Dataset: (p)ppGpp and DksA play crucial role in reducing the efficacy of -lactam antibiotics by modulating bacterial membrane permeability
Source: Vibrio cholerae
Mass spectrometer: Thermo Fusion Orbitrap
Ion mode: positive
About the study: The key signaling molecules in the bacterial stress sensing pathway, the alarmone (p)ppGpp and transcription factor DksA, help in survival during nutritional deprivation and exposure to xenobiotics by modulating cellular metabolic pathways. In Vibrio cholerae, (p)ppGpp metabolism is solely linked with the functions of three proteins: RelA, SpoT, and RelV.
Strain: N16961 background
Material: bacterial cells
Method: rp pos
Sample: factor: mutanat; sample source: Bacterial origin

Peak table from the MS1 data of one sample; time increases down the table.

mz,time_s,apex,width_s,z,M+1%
192.9873,42,3.2e4,5,-,-
118.0863,43,4.4e4,5,-,-
320.1453,43,4.3e4,9,-,-
261.0582,45,4.3e4,7,-,-
360.0690,45,3.5e4,7,-,-
132.0656,45,1.3e4,12,-,-
299.2945,45,1.1e4,190,-,-
115.0368,47,4.3e4,7,-,-
260.0531,47,2.7e4,7,-,-
405.0097,47,2.5e4,18,-,-
186.0761,47,2.1e4,7,-,-
113.0234,47,1.9e4,9,-,-
117.0547,47,1.8e4,7,-,-
652.0529,47,1.5e4,12,-,-
114.0551,47,1.5e4,35,-,-
589.0444,47,1.4e4,14,-,-
138.0550,47,1.3e4,9,-,-
146.0812,47,9.6e3,25,-,-
93.0548,47,7.0e3,18,-,-
620.1002,49,4.5e4,7,-,-
127.0391,49,3.9e4,12,-,-
428.0369,49,3.5e4,7,-,-
174.0999,49,3.2e4,5,-,-
144.0656,49,3.2e4,21,-,-
88.0395,49,2.5e4,9,-,-
85.0286,49,2.1e4,12,-,-
97.0285,49,2.0e4,12,-,-
429.0889,49,1.9e4,191,-,-
606.0857,49,1.8e4,18,-,-
485.0643,49,1.5e4,9,-,-
143.0815,49,1.5e4,7,-,-
206.1023,49,1.2e4,12,-,-
203.0855,49,1.2e4,9,-,-
328.1124,49,9.0e3,12,-,-
130.9646,49,8.7e3,7,-,-
100.0758,49,7.8e3,18,-,-
129.0659,49,5.9e3,9,-,-
689.2113,50,3.9e4,7,-,-
219.0976,50,3.6e4,5,-,-
145.0496,50,2.7e4,11,-,-
339.0702,50,2.2e4,5,-,-
173.0921,50,1.6e4,7,-,-
347.0251,50,1.6e4,7,-,-
163.0603,50,1.2e4,7,-,-
159.0636,50,1.1e4,11,-,-
301.1143,50,1.0e4,9,-,-
206.0661,50,9.4e3,12,-,-
128.1071,50,5.7e3,12,-,-
194.1176,52,2.1e4,35,-,-
237.0793,54,1.1e4,48,-,-
100.0394,54,6.0e3,16,-,-
172.9847,56,1.5e4,7,-,-
192.0325,56,7.9e3,14,-,-
218.1023,56,6.9e3,9,-,-
330.0950,56,5.8e3,9,-,-
233.9458,58,3.7e4,11,-,-
321.9619,58,3.1e4,9,-,-
234.9536,58,3.0e4,11,-,-
322.9698,58,2.7e4,7,-,-
170.0424,58,2.5e4,11,-,-
204.9924,58,2.4e4,9,-,-
441.0190,58,2.1e4,7,-,-
291.0198,58,1.9e4,9,-,-
203.0037,58,1.8e4,11,-,-
130.9652,58,1.7e4,12,-,-
322.9928,58,1.5e4,57,-,-
224.9248,58,1.0e4,9,-,-
404.9744,58,9.5e3,7,-,-
235.2461,58,8.0e3,7,-,-
270.9528,58,6.8e3,7,-,-
223.0029,58,6.6e3,7,-,-
359.3156,58,5.6e3,14,-,-
100.1122,58,4.9e3,28,-,-
293.0084,59,4.6e4,9,-,-
189.0734,59,4.4e4,11,-,-
341.0034,59,1.4e4,62,-,-
215.0163,59,1.1e4,9,-,-
126.0550,59,7.6e3,410,-,-
442.0859,61,1.3e4,9,-,-
246.1271,61,7.2e3,14,-,-
332.2878,61,4.9e3,25,-,-
152.0165,61,4.2e3,14,-,-
162.9737,63,3.9e4,9,-,-
219.0976,63,2.8e4,9,-,-
180.9842,63,1.8e4,9,-,-
256.9600,63,1.7e4,7,-,-
159.0310,63,1.6e4,7,-,-
194.9903,63,1.5e4,9,-,-
233.1570,63,1.4e4,12,-,-
225.0101,63,1.2e4,7,-,-
209.9644,63,1.1e4,7,-,-
246.1813,63,1.1e4,9,-,-
192.1053,63,9.0e3,9,-,-
317.2122,63,8.9e3,9,-,-
116.9772,63,5.9e3,9,-,-
237.1849,63,5.8e3,58,-,-
178.9460,65,2.3e4,9,-,-
80.0208,65,2.3e4,11,-,-
223.9437,65,1.1e4,11,-,-
165.0067,65,1.1e4,7,-,-
391.1825,65,7.6e3,7,-,-
273.1673,65,7.5e3,16,-,-
139.0536,65,6.8e3,7,-,-
384.0804,65,6.6e3,7,-,-
299.0853,65,5.7e3,11,-,-
131.9505,65,4.6e3,28,-,-
136.0619,66,4.2e4,12,-,-
339.0702,66,2.0e4,9,-,-
119.0856,66,1.4e4,27,-,-
209.6185,66,1.4e4,7,-,-
484.1168,68,3.3e4,11,-,-
260.1969,68,1.3e4,9,-,-
76.0395,68,8.1e3,39,-,-
129.1023,68,8.1e3,14,-,-
193.1221,68,6.4e3,14,-,-
161.9814,68,4.9e3,41,-,-
201.1121,68,4.2e3,16,-,-
189.1234,70,3.6e4,12,-,-
153.0537,70,2.1e4,7,-,-
130.9652,70,2.1e4,12,-,-
392.3372,70,1.2e4,7,-,-
487.1786,70,1.0e4,16,-,-
349.0545,70,1.0e4,21,-,-
190.9927,70,7.1e3,11,-,-
212.9593,72,2.9e4,9,-,-
266.0748,72,2.5e4,7,-,-
130.0864,72,2.0e4,25,-,-
267.0588,72,1.6e4,11,-,-
245.0768,72,1.4e4,11,-,-
259.0925,72,1.3e4,14,-,-
153.0339,72,5.7e3,43,-,-
120.9662,72,5.4e3,9,-,-
364.0653,74,4.6e4,9,-,-
205.0707,74,2.7e4,9,-,-
240.1078,74,2.5e4,9,-,-
196.9870,74,2.5e4,9,-,-
214.9976,74,2.3e4,9,-,-
187.0601,74,1.9e4,7,-,-
135.0166,74,1.8e4,7,-,-
217.0819,74,1.7e4,11,-,-
441.1111,74,1.6e4,7,-,-
243.9777,74,1.6e4,9,-,-
199.0200,74,1.2e4,7,-,-
467.1371,74,1.1e4,7,-,-
370.0525,74,1.0e4,19,-,-
257.9570,74,9.4e3,7,-,-
266.0871,74,8.1e3,12,-,-
229.0036,74,7.6e3,7,-,-
332.2797,74,7.0e3,30,-,-
301.1507,74,7.0e3,9,-,-
158.0029,74,6.4e3,7,-,-
254.9754,74,5.8e3,7,-,-
229.1799,74,5.3e3,14,-,-
261.0372,75,3.1e4,9,-,-
320.3160,75,2.2e4,30,-,-
172.9770,75,1.5e4,37,-,-
141.0910,75,1.4e4,14,-,-
362.9854,75,1.1e4,50,-,-
282.2793,75,6.2e3,37,-,-
197.1169,75,4.9e3,12,-,-
83.0493,75,4.7e3,11,-,-
136.0757,75,3.8e3,23,-,-
231.0976,77,3.8e4,16,-,-
373.1049,77,3.0e4,179,-,-
306.3003,77,1.4e4,27,-,-
176.0554,77,1.2e4,12,-,-
271.0901,77,6.3e3,11,-,-
184.0581,77,5.8e3,23,-,-
278.2326,77,4.9e3,18,-,-
286.0898,79,9.8e3,9,-,-
165.1387,79,5.7e3,30,-,-
331.0765,79,5.4e3,9,-,-
130.9652,81,1.8e4,12,-,-
125.0382,81,1.8e4,32,-,-
226.1591,81,4.1e3,19,-,-
123.0554,82,2.6e4,12,-,-
289.1506,82,8.3e3,11,-,-
330.0731,84,4.0e4,12,-,-
165.0910,84,3.6e4,67,-,-
168.0656,84,2.8e4,12,-,-
148.0428,84,1.2e4,9,-,-
382.1722,84,8.1e3,14,-,-
207.1591,84,5.3e3,48,-,-
104.0530,86,3.3e4,11,-,-
680.1102,86,2.7e4,18,1,22
232.9969,86,1.5e4,9,-,-
251.0697,86,1.2e4,9,-,-
172.0403,86,1.0e4,7,-,-
303.1663,86,9.9e3,12,-,-
304.1140,86,8.7e3,18,-,-
248.9688,86,6.3e3,9,-,-
375.1017,86,5.5e3,7,-,-
297.2789,86,5.2e3,90,-,-
124.1205,86,5.0e3,25,-,-
205.9876,86,4.6e3,11,-,-
242.2196,86,4.6e3,27,-,-
220.0816,88,2.9e4,14,-,-
85.0286,88,1.9e4,11,-,-
177.9923,88,1.3e4,179,-,-
276.1079,88,7.8e3,18,-,-
